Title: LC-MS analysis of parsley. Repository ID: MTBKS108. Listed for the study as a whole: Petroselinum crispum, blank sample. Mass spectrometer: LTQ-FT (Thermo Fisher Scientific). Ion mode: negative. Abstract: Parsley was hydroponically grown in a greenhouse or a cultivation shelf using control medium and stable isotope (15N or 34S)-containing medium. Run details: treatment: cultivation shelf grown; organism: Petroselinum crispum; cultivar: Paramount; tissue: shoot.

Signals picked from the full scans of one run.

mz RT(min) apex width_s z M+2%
614.7456 0.72 1.5e3 98 - -
750.2115 0.75 1.3e3 19 - -
610.5726 0.98 9.7e2 122 - -
675.7588 1.04 1.0e3 39 - -
518.8427 1.28 6.4e2 60 - -
962.2546 1.37 1.2e3 32 - -
612.6525 1.43 1.1e3 37 - -
748.6554 1.43 1.1e3 25 - -
563.8380 1.43 8.0e2 83 - -
560.3278 1.54 8.0e2 55 - -
967.4324 1.66 1.1e3 46 - -
962.2634 1.90 1.3e3 80 - -
516.9786 2.14 1.2e3 57 - -
563.8422 2.17 8.0e2 41 - -
964.8427 2.38 1.5e3 153 - -
561.2006 2.38 1.0e3 142 - -
748.6482 2.82 9.9e2 69 - -
482.1086 2.82 5.9e2 27 - -
1120.6287 2.88 9.8e2 32 - -
967.4471 3.26 9.7e2 34 - -
563.8415 3.26 8.8e2 23 - -
560.3281 3.26 8.4e2 28 - -
750.2108 3.32 1.2e3 37 - -
962.2679 3.53 1.2e3 48 - -
610.5723 3.53 8.8e2 60 - -
747.1000 3.68 1.1e3 44 - -
481.1355 3.68 6.8e2 21 - -
967.4329 3.71 1.1e3 58 - -
967.4469 4.15 8.8e2 23 - -
959.6801 4.27 1.1e3 66 - -
483.7245 4.50 6.8e2 34 - -
223.0821 5.68 4.7e3 308 - -
253.0928 5.68 3.2e3 235 - -
311.0982 5.68 2.2e3 216 - -
146.9385 5.68 1.3e3 177 - -
161.0455 5.68 1.2e3 216 - -
209.0665 5.99 3.7e3 308 - -
660.7071 5.99 1.9e3 197 - -
962.2590 5.99 1.7e3 219 - -
362.8752 5.99 1.4e3 235 - -
